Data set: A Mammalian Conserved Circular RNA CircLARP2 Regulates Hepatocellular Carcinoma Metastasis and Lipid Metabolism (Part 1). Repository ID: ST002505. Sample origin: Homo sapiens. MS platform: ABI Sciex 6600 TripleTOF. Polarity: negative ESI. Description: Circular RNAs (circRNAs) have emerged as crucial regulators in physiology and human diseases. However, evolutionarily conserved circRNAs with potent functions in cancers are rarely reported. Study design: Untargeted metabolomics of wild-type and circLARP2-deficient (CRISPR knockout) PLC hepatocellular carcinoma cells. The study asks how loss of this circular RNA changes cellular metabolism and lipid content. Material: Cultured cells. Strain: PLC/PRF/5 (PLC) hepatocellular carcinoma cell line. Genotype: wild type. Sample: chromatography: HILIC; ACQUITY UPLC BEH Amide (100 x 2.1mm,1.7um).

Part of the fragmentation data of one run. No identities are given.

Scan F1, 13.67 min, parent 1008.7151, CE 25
# peak_mz  RA
89.024  526
101.024  428
112.985  453
113.024  339
119.035  253
143.035  135
161.045  171
179.056  318
524.685  105
648.634  226
792.671  140
810.709  112
972.737  999
1008.723  616

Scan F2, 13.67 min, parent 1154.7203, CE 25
# peak_mz  RA
101.024  36
112.985  999
174.955  34
180.973  107
972.745  136

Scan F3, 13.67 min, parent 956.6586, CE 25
# peak_mz  RA
100.933  98
112.985  999
115.920  592
121.911  60
126.904  153
158.975  468
191.141  67
281.250  101
310.371  64
318.844  61

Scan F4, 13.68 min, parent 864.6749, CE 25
# peak_mz  RA
89.023  291
96.046  171
101.024  293
113.024  269
119.034  490
247.291  159
259.245  171
303.231  257
771.208  189
818.638  580
864.684  999

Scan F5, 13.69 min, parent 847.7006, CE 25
# peak_mz  RA
78.958  68
168.043  210
253.219  41
281.251  127
282.253  79
787.670  999

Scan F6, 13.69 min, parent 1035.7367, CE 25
# peak_mz  RA
151.102  495
175.172  504
250.112  613
301.943  999
497.906  552
749.132  595
1035.751  752

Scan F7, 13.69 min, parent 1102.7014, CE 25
# peak_mz  RA
101.024  182
102.956  283
128.959  513
175.813  137
249.213  147
259.015  312
301.903  250
319.036  140
660.805  163
749.994  157
830.626  402
972.736  495
1010.683  999
1056.694  667

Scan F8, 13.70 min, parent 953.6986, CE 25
# peak_mz  RA
112.985  999
439.821  31
825.683  111

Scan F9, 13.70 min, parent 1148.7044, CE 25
# peak_mz  RA
101.024  177
141.028  126
146.961  462
161.047  126
174.956  999
260.118  139
301.694  126
334.903  155
674.498  141
760.093  172
918.240  119
1010.693  498
1056.699  331
1118.589  132

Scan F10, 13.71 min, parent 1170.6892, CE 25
# peak_mz  RA
82.077  157
112.985  595
259.017  165
319.041  140
723.601  162
830.625  357
830.799  200
1010.690  999
1056.699  616
1078.668  432

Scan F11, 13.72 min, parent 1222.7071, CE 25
# peak_mz  RA
112.985  999
180.973  119
239.917  71
241.939  72
298.287  75
301.903  149
568.512  80
885.625  80

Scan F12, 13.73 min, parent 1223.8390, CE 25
# peak_mz  RA
109.111  129
112.985  999
721.062  188
1177.837  214

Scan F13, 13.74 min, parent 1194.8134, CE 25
# peak_mz  RA
89.024  639
101.024  531
113.024  325
119.035  270
130.138  113
143.035  557
161.045  588
179.056  805
221.067  531
263.077  175
475.121  114
662.656  182
824.703  365
1148.812  999

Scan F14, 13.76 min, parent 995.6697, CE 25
# peak_mz  RA
112.985  999
180.973  109
243.049  91
799.670  85

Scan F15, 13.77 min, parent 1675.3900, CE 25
# peak_mz  RA
78.958  100
168.043  154
799.673  999
800.677  980

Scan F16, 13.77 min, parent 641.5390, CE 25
# peak_mz  RA
94.484  724
98.313  713
105.849  793
110.554  946
125.558  805
160.334  749
218.253  999
320.206  824

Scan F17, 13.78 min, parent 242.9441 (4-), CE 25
# peak_mz  RA
78.898  36
103.802  32
109.224  32
146.961  99
157.890  34
174.956  999
229.041  35
256.402  39
426.609  36
567.900  34

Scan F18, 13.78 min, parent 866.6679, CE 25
# peak_mz  RA
93.027  110
94.083  102
303.234  999
681.738  105
805.696  101
806.649  160
843.805  125

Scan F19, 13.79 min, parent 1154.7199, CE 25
# peak_mz  RA
112.985  999
204.102  99
217.125  126
669.134  93
751.430  97
959.138  90
972.732  107
1043.208  139

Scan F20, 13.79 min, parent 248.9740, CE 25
# peak_mz  RA
99.050  7
112.985  20
141.072  5
219.221  6
226.227  6
230.175  6
248.974  999

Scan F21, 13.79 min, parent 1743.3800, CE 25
# peak_mz  RA
112.985  999
799.673  217
800.674  191

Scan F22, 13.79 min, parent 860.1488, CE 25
# peak_mz  RA
78.958  129
168.043  335
799.674  999
800.677  583

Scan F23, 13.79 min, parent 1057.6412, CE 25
# peak_mz  RA
146.961  111
174.956  999
242.944  132
299.275  43
301.897  82
1011.672  53

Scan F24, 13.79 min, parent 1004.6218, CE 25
# peak_mz  RA
128.103  114
267.969  999
375.410  119
390.247  126
445.142  169
660.364  260
809.073  146
898.584  152

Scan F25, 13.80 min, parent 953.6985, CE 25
# peak_mz  RA
112.985  999
175.061  61
330.212  64
825.693  103
845.198  70

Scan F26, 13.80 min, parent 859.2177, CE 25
# peak_mz  RA
78.958  52
168.043  157
799.673  999

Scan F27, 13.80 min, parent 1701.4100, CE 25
# peak_mz  RA
78.958  223
84.750  62
121.568  64
124.180  68
168.043  252
172.559  68
268.118  62
607.378  75
799.675  945
800.677  968
825.689  986
826.694  999
932.987  84

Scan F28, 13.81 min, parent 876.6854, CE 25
# peak_mz  RA
215.253  114
303.774  135
799.674  999
826.683  181

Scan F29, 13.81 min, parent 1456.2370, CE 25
# peak_mz  RA
78.958  145
180.209  151
212.050  176
213.097  166
352.754  141
617.673  188
692.197  168
799.678  999
1240.247  179

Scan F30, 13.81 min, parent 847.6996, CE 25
# peak_mz  RA
84.091  50
168.044  204
256.895  49
281.250  123
282.254  84
284.069  50
451.119  62
787.672  999

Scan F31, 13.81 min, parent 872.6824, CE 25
# peak_mz  RA
78.958  333
152.995  551
279.235  274
281.250  486
307.265  110
335.297  56
337.317  52
363.318  56
367.360  999
417.244  150
503.353  625
521.363  229
785.608  613
812.659  360

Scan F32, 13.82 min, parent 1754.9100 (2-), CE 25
# peak_mz  RA
79.862  39
138.312  48
150.703  39
168.043  72
193.503  43
742.609  63
799.674  999
800.677  494
801.682  124
859.702  84
972.739  206
973.749  116

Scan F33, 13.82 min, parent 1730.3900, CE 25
# peak_mz  RA
78.958  119
83.330  76
168.043  104
181.605  66
281.250  253
284.727  72
295.967  66
301.949  151
365.344  73
799.671  999
800.679  949
854.663  88
855.683  113
911.403  78

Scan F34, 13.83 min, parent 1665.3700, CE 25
# peak_mz  RA
94.858  66
135.919  58
168.043  144
172.350  63
172.607  68
335.296  134
507.636  80
799.674  999
800.679  790
931.651  75

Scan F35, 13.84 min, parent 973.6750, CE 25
# peak_mz  RA
89.024  999
101.024  750
113.024  524
115.920  125
119.034  392
130.983  149
143.035  237
158.978  529
161.045  315
179.056  458
648.637  108
649.634  261
793.682  158
811.686  228

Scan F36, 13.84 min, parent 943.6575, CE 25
# peak_mz  RA
128.035  77
128.959  297
129.055  80
168.043  172
171.858  73
301.946  159
799.673  999
826.822  76

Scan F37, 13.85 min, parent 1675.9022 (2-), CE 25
# peak_mz  RA
78.958  45
168.043  59
799.673  778
800.677  999
801.680  329
859.694  36
860.699  57

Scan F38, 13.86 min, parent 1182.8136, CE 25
# peak_mz  RA
89.024  786
101.024  792
113.024  286
119.035  283
143.035  514
161.045  778
179.056  995
221.067  587
263.080  314
304.759  189
511.030  185
650.661  202
812.696  440
1136.807  999

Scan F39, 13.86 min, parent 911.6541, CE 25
# peak_mz  RA
78.958  102
96.959  999
96.969  340
107.913  45
192.064  47
301.954  102
445.325  45
449.823  48
659.043  48
911.659  64

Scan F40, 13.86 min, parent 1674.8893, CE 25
# peak_mz  RA
78.958  86
168.043  130
799.673  999
800.677  500

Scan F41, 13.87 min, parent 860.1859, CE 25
# peak_mz  RA
78.958  140
168.043  330
799.674  646
800.677  999

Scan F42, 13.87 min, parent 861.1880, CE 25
# peak_mz  RA
78.958  160
168.043  331
169.046  45
799.678  49
800.677  999
801.679  544

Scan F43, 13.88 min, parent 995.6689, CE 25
# peak_mz  RA
112.985  999
180.973  113
799.673  98

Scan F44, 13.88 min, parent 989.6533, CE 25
# peak_mz  RA
118.966  43
146.961  276
174.956  999

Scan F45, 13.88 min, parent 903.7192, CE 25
# peak_mz  RA
77.024  133
88.987  132
89.023  999
278.714  135
299.980  119
372.795  140
383.695  132
494.692  146
597.803  118
720.802  142
799.663  591

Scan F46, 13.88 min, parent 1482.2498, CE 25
# peak_mz  RA
90.871  330
217.830  506
273.052  356
799.676  999
1304.740  399

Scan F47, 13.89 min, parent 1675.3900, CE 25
# peak_mz  RA
78.958  91
168.043  132
799.673  999
800.676  940

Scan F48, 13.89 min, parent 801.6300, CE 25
# peak_mz  RA
78.958  467
122.985  95
168.043  999
169.047  196
170.047  89

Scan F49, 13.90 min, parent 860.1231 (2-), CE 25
# peak_mz  RA
168.043  97
799.673  999
800.676  456

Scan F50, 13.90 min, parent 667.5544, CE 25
# peak_mz  RA
116.070  614
150.632  545
180.335  616
398.955  611
621.600  999

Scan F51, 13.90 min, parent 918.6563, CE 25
# peak_mz  RA
76.074  63
88.962  61
102.956  999
169.201  69
503.597  76
523.803  79
579.424  72
800.678  148

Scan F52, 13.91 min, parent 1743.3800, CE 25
# peak_mz  RA
112.985  999
799.674  244
800.677  205

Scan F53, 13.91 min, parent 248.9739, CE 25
# peak_mz  RA
112.985  94
220.909  7
248.974  999

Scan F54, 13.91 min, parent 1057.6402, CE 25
# peak_mz  RA
146.960  99
174.956  999
242.944  149
281.250  51

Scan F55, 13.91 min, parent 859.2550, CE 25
# peak_mz  RA
78.958  45
168.043  160
799.673  999

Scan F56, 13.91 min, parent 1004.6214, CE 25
# peak_mz  RA
118.984  80
208.990  92
267.969  999
308.211  86
660.359  295
898.587  185

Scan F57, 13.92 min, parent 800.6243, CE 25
# peak_mz  RA
78.958  426
122.985  49
168.043  999
169.046  91

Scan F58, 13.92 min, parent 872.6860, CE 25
# peak_mz  RA
78.958  279
89.024  470
101.024  320
113.024  179
119.034  263
152.995  563
281.250  416
367.359  999
503.354  482
521.361  204
646.617  453
785.612  606
812.659  200
826.683  777

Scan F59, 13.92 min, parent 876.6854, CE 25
# peak_mz  RA
168.044  130
326.898  92
332.695  88
799.671  999

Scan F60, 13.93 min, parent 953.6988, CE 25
# peak_mz  RA
104.066  72
112.985  999
189.021  84
217.825  82
253.220  97
703.299  98

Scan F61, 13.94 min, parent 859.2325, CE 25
# peak_mz  RA
78.958  43
168.043  174
799.673  999

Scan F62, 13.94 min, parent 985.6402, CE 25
# peak_mz  RA
78.980  52
102.956  999
106.923  51
112.985  123
170.944  99
258.105  50
301.948  91
604.066  60
712.487  56
799.674  172
824.660  53

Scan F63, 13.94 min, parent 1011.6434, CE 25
# peak_mz  RA
109.940  102
112.985  999
187.006  90
301.947  258
336.891  95
356.070  105
418.994  152
551.013  110
563.441  129
799.671  411

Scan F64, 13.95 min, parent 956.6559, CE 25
# peak_mz  RA
94.100  116
112.985  999
191.935  93
301.948  100

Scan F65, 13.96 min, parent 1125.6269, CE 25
# peak_mz  RA
146.962  65
151.912  31
160.176  32
174.956  999
242.944  420
408.073  31
763.319  36
965.897  34

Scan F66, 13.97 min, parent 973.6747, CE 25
# peak_mz  RA
85.880  42
89.024  196
101.024  158
113.024  83
115.920  302
119.034  63
130.983  256
149.835  43
158.977  999
161.044  48
179.056  64
199.832  48
260.269  44
506.182  47

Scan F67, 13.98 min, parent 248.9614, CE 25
# peak_mz  RA
112.985  999

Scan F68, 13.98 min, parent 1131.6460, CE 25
# peak_mz  RA
112.985  999
135.151  35
161.926  35
163.996  31
180.973  247
248.961  308
430.444  39
589.444  40
925.966  36

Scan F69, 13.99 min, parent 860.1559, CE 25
# peak_mz  RA
78.958  131
168.043  361
799.673  999
800.677  594

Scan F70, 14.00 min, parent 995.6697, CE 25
# peak_mz  RA
112.985  999
180.973  126
799.670  97

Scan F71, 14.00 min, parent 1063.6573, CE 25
# peak_mz  RA
112.985  999
180.973  131
248.961  104

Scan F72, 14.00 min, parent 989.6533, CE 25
# peak_mz  RA
146.961  305
174.956  999

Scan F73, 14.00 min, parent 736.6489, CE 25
# peak_mz  RA
89.024  999
690.581  36

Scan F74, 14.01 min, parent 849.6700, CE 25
# peak_mz  RA
78.958  56
168.043  154
799.673  999

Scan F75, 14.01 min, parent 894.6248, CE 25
# peak_mz  RA
152.996  58
281.250  999
365.344  248
367.358  33
503.349  32
826.638  336
894.623  113

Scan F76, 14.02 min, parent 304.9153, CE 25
# peak_mz  RA
146.961  178
174.956  999

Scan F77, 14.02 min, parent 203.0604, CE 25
# peak_mz  RA
114.938  92
118.966  95
158.997  40
160.893  34
161.013  999
203.061  261

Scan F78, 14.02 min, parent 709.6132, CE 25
# peak_mz  RA
159.902  774
170.110  867
394.056  999

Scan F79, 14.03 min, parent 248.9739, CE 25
# peak_mz  RA
112.985  547
180.912  20
248.974  999

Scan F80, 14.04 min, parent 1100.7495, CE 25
# peak_mz  RA
112.985  999
179.058  46
248.260  55
316.109  54
347.753  55
482.413  45
519.028  45
986.759  159

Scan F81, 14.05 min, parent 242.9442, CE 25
# peak_mz  RA
146.961  266
174.956  999

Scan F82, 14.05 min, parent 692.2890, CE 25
# peak_mz  RA
237.223  62
263.239  85
347.334  40
364.360  67
365.344  65
390.376  248
406.371  44
616.606  66
646.617  999

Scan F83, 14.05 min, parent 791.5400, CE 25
# peak_mz  RA
87.924  228
103.920  586
123.945  293
159.933  183
177.957  211
185.949  360
479.310  194
493.289  246
507.304  457
703.532  226
731.566  248
745.530  678
746.539  263
791.537  999

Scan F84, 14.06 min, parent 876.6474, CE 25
# peak_mz  RA
140.012  44
259.244  84
303.234  999
329.252  33
393.375  384
590.424  51
799.675  55
876.653  181

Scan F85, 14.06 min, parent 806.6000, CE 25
# peak_mz  RA
97.933  33
99.925  41
100.933  151
115.920  999
158.975  803
255.234  39
281.249  78
282.252  61
303.233  90
438.053  34
746.568  55

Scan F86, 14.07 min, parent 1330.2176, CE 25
# peak_mz  RA
192.950  699
295.864  814
423.739  674
638.618  999
757.170  751
827.033  734
1120.642  701

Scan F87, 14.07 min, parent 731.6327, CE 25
# peak_mz  RA
77.022  133
84.008  999
142.834  132
281.250  197
328.801  132
554.315  144
646.618  255

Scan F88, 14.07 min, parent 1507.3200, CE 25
# peak_mz  RA
88.256  67
96.575  62
105.349  77
127.275  78
130.419  81
168.042  95
247.640  79
306.506  75
799.674  999

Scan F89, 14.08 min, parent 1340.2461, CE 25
# peak_mz  RA
77.001  42
247.102  41
301.903  97
390.375  112
515.268  46
646.617  999
867.439  47
1288.467  50

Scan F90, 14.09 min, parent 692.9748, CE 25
# peak_mz  RA
214.994  34
237.223  86
263.240  111
347.333  64
364.361  87
365.344  57
390.376  330
391.379  50
406.371  35
598.595  40
614.595  43
616.606  56
646.617  999
647.620  320

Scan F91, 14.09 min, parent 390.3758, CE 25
# peak_mz  RA
95.440  17
112.297  15
124.274  17
156.790  15
158.457  17
176.108  19
301.902  34
390.376  999
